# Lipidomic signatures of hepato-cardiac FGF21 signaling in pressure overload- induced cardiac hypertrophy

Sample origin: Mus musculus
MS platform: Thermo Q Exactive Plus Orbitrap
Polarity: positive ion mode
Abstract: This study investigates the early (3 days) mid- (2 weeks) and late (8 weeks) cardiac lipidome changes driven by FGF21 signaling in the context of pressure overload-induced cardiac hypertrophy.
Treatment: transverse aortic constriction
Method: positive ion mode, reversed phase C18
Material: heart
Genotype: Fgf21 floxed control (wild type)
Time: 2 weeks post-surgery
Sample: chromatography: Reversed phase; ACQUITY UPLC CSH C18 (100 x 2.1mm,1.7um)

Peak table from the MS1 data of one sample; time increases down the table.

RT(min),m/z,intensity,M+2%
6.68,830.5500,5.9e5,-
6.68,911.5744,5.7e5,-
6.68,702.5069,4.5e5,-
6.68,186.0577,4.4e5,-
6.68,754.5359,3.2e5,-
6.68,862.5566,2.7e5,-
6.68,334.3370,2.3e5,-
6.68,774.5796,1.7e5,-
6.68,791.7098,1.3e5,-
6.68,158.1536,1.3e5,-
6.68,228.1953,1.2e5,-
6.68,502.3153,1.1e5,-
6.69,224.1276,1.8e6,-
6.69,752.5585,9.5e5,-
6.69,740.5579,5.8e5,-
6.69,790.6062,4.8e5,-
6.69,909.5450,4.8e5,-
6.69,1464.0976,4.7e5,-
6.69,884.6151,4.2e5,-
6.69,194.1172,4.1e5,-
6.69,716.5590,3.9e5,-
6.69,484.3835,1.8e5,-
6.69,728.5603,1.5e5,-
6.69,212.2117,1.4e5,-
6.69,161.1070,9.9e4,-
6.69,208.1328,9.5e4,-
6.69,185.9830,9.5e4,-
6.69,195.1376,8.5e4,-
6.69,346.2215,7.9e4,-
6.72,818.6045,1.5e6,-
6.72,932.6202,7.4e5,-
6.72,361.2728,4.3e5,-
6.72,755.6059,3.3e5,-
6.72,354.2841,2.6e5,-
6.72,814.5718,2.0e5,-
6.72,604.5382,1.5e5,-
6.72,440.3573,1.4e5,-
6.76,341.3042,1.0e6,-
6.76,645.5450,6.5e5,-
6.76,1496.0658,5.7e5,-
6.76,583.3237,4.9e5,-
6.76,798.5984,4.5e5,-
6.76,988.6833,4.3e5,-
6.76,946.6373,3.4e5,-
6.76,975.6710,3.1e5,-
6.76,603.2927,2.9e5,-
6.79,840.6212,1.1e6,-
6.79,805.5534,5.0e5,-
6.83,851.6253,1.7e6,19
6.83,193.3662,1.2e6,-
6.83,195.7666,1.0e6,-
6.83,623.4683,9.5e5,-
6.83,193.3636,7.0e5,-
6.83,193.4893,6.5e5,-
6.83,195.7640,6.3e5,-
6.83,193.4936,5.4e5,-
6.83,781.8495,4.7e5,-
6.83,193.4914,4.3e5,-
6.83,193.4872,2.9e5,-
6.83,193.6154,2.3e5,-
6.83,193.6124,1.7e5,-
6.86,653.5495,1.4e6,-
6.86,930.6046,1.0e6,-
6.86,786.5015,6.7e5,-
6.86,798.5397,6.5e5,-
6.86,797.5854,6.0e5,-
6.86,818.5654,4.5e5,-
6.86,913.5783,3.7e5,-
6.86,763.8302,3.4e5,-
6.86,191.2554,3.3e5,-
6.86,193.6170,2.8e5,-
6.86,778.5384,2.6e5,-
6.86,765.2150,2.4e5,-
6.88,865.6415,1.4e6,-
6.88,866.6228,8.3e5,-
6.88,850.5589,2.2e5,-
6.88,199.1801,2.0e5,-
6.91,804.5503,8.4e5,-
6.91,624.4849,5.5e5,-
6.91,800.5784,3.8e5,-
6.91,198.8515,2.1e5,-
6.91,198.9757,1.9e5,-
6.91,150.1274,1.8e5,-
6.91,198.9798,1.6e5,-
6.93,728.5232,7.0e5,-
6.93,551.5027,4.3e5,-
6.93,658.5401,2.9e5,-
6.96,371.3149,1.4e5,-
7.00,880.5679,1.1e6,-
7.00,754.5757,1.0e6,-
7.00,891.6581,7.8e5,-
7.00,863.5432,6.2e5,-
7.00,867.6406,4.1e5,-
7.00,813.5249,3.7e5,-
7.00,313.2728,3.6e5,-
7.00,339.2885,3.5e5,-
7.00,718.5940,3.2e5,-
7.00,619.7724,2.8e5,-
7.03,700.5718,1.7e6,-
7.03,877.6399,1.5e6,-
7.03,649.4934,7.0e5,-
7.06,1463.1493,6.3e5,-
7.06,226.1197,3.4e5,-
7.06,193.6969,3.0e5,-
7.06,195.7435,2.8e5,-
7.06,195.7420,2.3e5,-
7.09,759.2427,7.5e5,-
7.09,193.5758,6.7e5,-
7.09,649.4805,6.4e5,-
7.09,193.6983,3.1e5,-
7.12,189.7633,9.7e5,-
7.12,757.8826,8.9e5,-
7.12,193.5797,7.1e5,-
7.12,721.5584,7.1e5,-
7.12,816.6207,6.8e5,-
7.12,835.5848,5.5e5,-
7.12,193.7013,4.9e5,-
7.12,729.5236,4.6e5,-
7.12,757.9788,4.3e5,-
7.12,833.5692,3.8e5,-
7.12,193.7086,3.3e5,-
7.12,193.5774,3.2e5,-
7.12,193.7067,2.6e5,-
7.12,228.2316,2.2e5,-
7.21,690.5071,1.3e6,-
7.21,768.5898,5.1e5,-
7.21,1490.1116,2.2e5,-
7.22,698.5120,7.7e5,-
7.22,1482.0855,5.3e5,51
7.22,433.3287,2.9e5,-
7.22,165.0904,1.8e5,-
7.25,710.5118,8.9e5,-
7.25,867.5641,4.8e5,-
7.25,865.6492,2.7e5,-
7.25,192.8497,2.2e5,-
7.25,192.9735,1.7e5,-
7.25,482.4044,1.7e5,-
7.27,1475.1493,3.9e5,-
7.27,884.6143,3.0e5,-
7.27,344.2271,2.3e5,-
7.27,526.4306,1.2e5,-
7.29,850.5572,1.3e6,-
7.29,192.8522,3.7e5,-
7.29,389.3961,1.9e5,-
7.29,850.5388,1.8e5,-
7.31,1498.0821,8.1e5,-
7.31,628.5376,3.9e5,-
7.31,599.4734,2.9e5,-
7.31,150.1274,2.4e5,-
7.31,754.5750,2.1e5,-
7.31,195.1222,1.3e5,-
7.31,192.9787,1.3e5,-
7.33,730.5755,6.7e5,-
7.33,824.5780,6.0e5,-
7.33,842.5657,4.6e5,-
7.33,748.5854,4.6e5,-
7.33,852.6079,3.4e5,-
7.33,841.6396,3.0e5,-
7.33,755.5402,2.7e5,-
7.33,783.8588,2.2e5,-
7.33,192.9806,1.7e5,-
7.33,528.4101,1.6e5,-
7.33,346.3096,1.5e5,-
7.33,684.5563,1.5e5,-
7.33,172.1886,1.1e5,-
7.35,599.5024,1.5e6,-
7.35,690.5428,9.0e5,-
7.35,196.2701,4.7e5,-
7.35,774.5443,4.0e5,-
7.35,762.5031,3.7e5,-
7.35,827.6260,3.5e5,-
7.35,749.6166,3.3e5,-
7.35,785.3042,2.3e5,-
7.35,754.5374,2.2e5,-
7.35,196.2675,2.2e5,-
7.35,190.5180,1.9e5,-
7.35,192.9744,1.7e5,-
7.35,484.3836,1.5e5,-
7.35,901.6635,1.4e5,-
7.37,167.1540,1.1e6,-
7.37,762.6012,3.2e5,-
7.37,784.8245,2.5e5,-
7.37,731.6069,2.0e5,-
7.37,399.2497,1.8e5,-
7.37,300.2009,1.4e5,-
7.39,766.5739,8.0e5,-
7.39,440.3574,1.6e5,-
7.39,837.0721,1.5e5,-
7.39,1489.0426,1.5e5,-
7.40,736.5273,5.3e5,-
7.40,780.5915,3.4e5,-
7.40,662.5715,7.0e4,-
7.42,842.6372,6.9e5,-
7.42,722.5125,2.6e5,-
7.42,804.5506,2.0e5,-
7.42,1460.0648,2.0e5,-
7.42,616.4627,1.3e5,-
7.42,928.6526,1.3e5,-
7.42,222.1484,1.1e5,-
7.44,1478.1129,4.8e5,62
7.44,619.4383,3.1e5,-
7.44,558.3840,1.8e5,-
7.44,195.1223,1.6e5,-
7.44,830.5466,1.3e5,-
7.44,634.5400,1.1e5,-
7.44,396.3312,8.7e4,-
7.47,224.1276,1.1e6,-
7.47,787.5768,7.8e5,-
7.47,707.5424,1.2e5,-
7.49,814.5699,1.2e6,-
7.49,702.4917,7.7e5,-
7.49,171.1488,5.9e5,-
7.49,851.6469,3.2e5,-
7.49,730.5402,2.6e5,-
7.49,625.4981,1.7e5,-
7.49,1403.9749,1.7e5,-
7.49,494.8809,1.6e5,-
7.49,482.4044,1.6e5,-
7.49,861.5988,1.0e5,-
7.49,362.2164,9.6e4,-
7.49,197.1421,9.5e4,-
7.49,198.2718,7.5e4,-
7.49,193.8243,7.1e4,-
7.51,788.5239,9.0e5,-
7.51,1486.0803,3.4e5,45
7.51,468.6628,2.2e5,-
7.51,726.5437,1.5e5,-
7.51,158.1537,1.4e5,-
7.51,570.4571,8.2e4,-
7.54,744.5547,1.1e6,-
7.54,889.5796,1.1e6,-
7.54,867.6586,4.0e5,-
7.54,756.5899,4.0e5,-
7.54,279.1584,2.2e5,-
7.54,700.5270,1.3e5,-
7.54,424.3624,1.2e5,-
7.54,156.1380,7.9e4,-
7.54,374.3409,7.4e4,-
7.54,176.1278,6.9e4,-
7.57,625.5187,1.1e6,-
7.57,798.5897,8.5e5,-
7.57,853.6409,5.9e5,-
7.57,906.5826,3.7e5,-
7.57,816.6205,2.8e5,-
7.57,777.5638,2.5e5,-
7.57,836.5878,2.4e5,-
7.57,653.5499,2.3e5,-
7.57,889.5579,2.3e5,-
7.57,334.3369,2.3e5,-
7.57,225.1310,2.2e5,-
7.57,930.6043,1.6e5,-
7.57,552.4620,1.2e5,-
7.57,520.0482,1.0e5,-
7.57,193.1220,1.0e5,-
7.57,173.2009,1.0e5,-
7.57,227.2000,1.0e5,-
7.57,486.3548,9.3e4,-
7.57,185.9831,9.0e4,-
7.57,286.3097,6.9e4,-
7.60,1482.0496,1.8e6,40
7.60,239.1483,2.0e5,-
7.60,330.2631,7.5e4,-
7.60,329.0043,7.4e4,-
7.63,850.5589,1.3e6,-
7.63,738.5039,2.6e5,-
7.63,686.5116,2.6e5,-
7.66,1432.0350,1.4e6,40
7.66,575.5026,1.2e6,-
7.66,747.6033,4.4e5,-
7.66,1474.0822,3.6e5,51
7.66,866.6354,3.6e5,-
7.66,817.6419,2.7e5,-
7.66,803.6255,2.4e5,-
7.66,814.6116,2.0e5,-
7.66,576.4760,1.9e5,-
7.66,575.4697,1.7e5,-
7.66,1462.0822,1.4e5,-
7.66,195.1221,1.4e5,-
7.66,214.2273,9.6e4,-
7.69,762.5412,3.0e5,-
7.69,194.4195,1.3e5,-
7.69,181.1219,8.7e4,-
7.72,171.1489,5.5e5,-
7.72,1482.0861,2.8e5,-
7.72,704.5602,2.6e5,-
7.72,187.2542,1.8e5,-
7.72,610.5407,1.3e5,-
7.72,191.5572,1.2e5,-
7.72,512.4153,1.2e5,-
7.74,508.2816,1.9e6,-
7.74,849.6461,1.5e6,-
7.74,770.5084,1.3e6,-
7.74,1494.0882,8.6e5,-
7.74,385.2729,7.2e5,-
7.74,364.2603,6.9e5,-
7.74,730.5162,5.2e5,-
7.74,656.5249,4.6e5,-
7.74,731.5089,3.3e5,-
7.74,730.5003,3.1e5,-
7.74,863.6629,2.3e5,-
7.74,619.7736,2.1e5,-
7.74,591.5342,1.9e5,-
7.74,191.5583,1.8e5,-
7.74,194.4206,1.8e5,-
7.74,514.5340,1.7e5,-
7.74,524.5031,1.4e5,-
7.74,1440.0773,1.1e5,-
7.74,189.3647,1.1e5,-
7.74,328.1958,1.0e5,-
7.75,167.1540,1.1e6,-
7.75,187.2555,3.4e5,-
7.75,824.6265,2.7e5,-
7.75,910.6304,2.5e5,-
7.75,266.2835,1.6e5,-
7.75,572.4365,1.2e5,-
7.75,659.5440,1.1e5,-
7.75,432.2796,8.1e4,-
7.77,918.6043,3.7e5,-
7.77,749.1944,1.7e5,-
7.77,419.3148,1.5e5,-
7.79,771.5131,6.0e5,-
7.79,641.5505,5.3e5,-
7.79,901.5797,1.5e5,-
7.79,242.2836,1.2e5,-
7.79,556.5288,9.7e4,-
7.79,540.5346,8.4e4,-
7.79,348.3253,8.1e4,-
7.79,282.2785,7.6e4,-
7.81,627.5344,7.9e5,-
7.81,843.5835,7.1e5,-
7.81,826.5554,3.4e5,-
7.81,702.5888,2.9e5,-
7.81,391.2834,2.4e5,-
7.81,860.5946,2.4e5,-
7.81,1458.0495,1.7e5,-
7.81,526.2826,9.3e4,-
7.83,860.6151,1.8e6,18
7.83,865.6424,2.7e5,-
7.83,717.5628,2.4e5,-
7.83,601.4914,1.7e5,-
7.83,161.1070,1.2e5,-
7.83,913.6626,1.2e5,-
7.83,452.3940,1.1e5,-
7.83,165.0907,6.9e4,-
7.86,169.1696,7.9e5,-
7.86,637.5189,6.6e5,-
7.86,800.5190,3.3e5,-
7.86,802.0812,1.9e5,-
7.86,712.5278,1.8e5,-
7.86,228.1953,1.3e5,-
7.86,840.6189,1.2e5,-
7.86,226.1197,6.9e4,-
7.89,1484.0658,9.4e5,54
7.89,829.6401,3.5e5,-
7.89,756.5530,3.1e5,-
7.89,534.3892,2.7e5,-
7.89,371.3148,1.8e5,-
7.89,178.1587,1.6e5,-
7.89,807.6352,1.6e5,-
7.89,843.6576,1.5e5,-
7.89,864.5731,1.4e5,-
7.89,196.1329,1.0e5,-
7.89,320.2059,8.8e4,-
7.89,180.1016,7.2e4,-
7.92,813.6096,7.7e5,-
7.92,601.5185,6.9e5,-
7.92,854.6365,5.2e5,-
7.92,818.5651,3.4e5,-
7.92,630.5088,2.8e5,-
7.92,415.2107,1.9e5,-
7.92,658.5407,1.8e5,-
7.92,152.0703,1.3e5,-
7.92,334.1851,1.1e5,-
7.92,460.2681,9.3e4,-
7.92,653.5503,9.2e4,-
7.92,165.1465,8.5e4,-
7.95,861.6464,1.2e6,-
7.95,633.5236,1.2e6,11
7.95,777.5357,7.2e5,-
7.95,390.2759,2.4e5,-
7.95,836.5879,2.3e5,-
7.95,163.0750,2.1e5,-
7.95,868.6539,2.0e5,-
7.95,705.5915,1.3e5,-
7.95,875.6436,1.1e5,-
7.95,424.3625,1.1e5,-
7.95,290.2682,1.1e5,-
7.95,788.5584,8.7e4,-
7.95,256.2629,8.6e4,-
7.95,339.3443,8.3e4,-
7.95,601.4750,7.7e4,-
7.97,838.5584,1.9e6,15
7.97,167.1540,9.4e5,-
7.97,875.6623,7.3e5,-
7.97,844.6190,3.8e5,-
7.97,318.1903,1.1e5,-
7.97,229.2270,8.2e4,-
8.00,814.5577,1.9e6,11
8.00,740.6034,5.4e5,-
8.00,736.5281,4.4e5,-
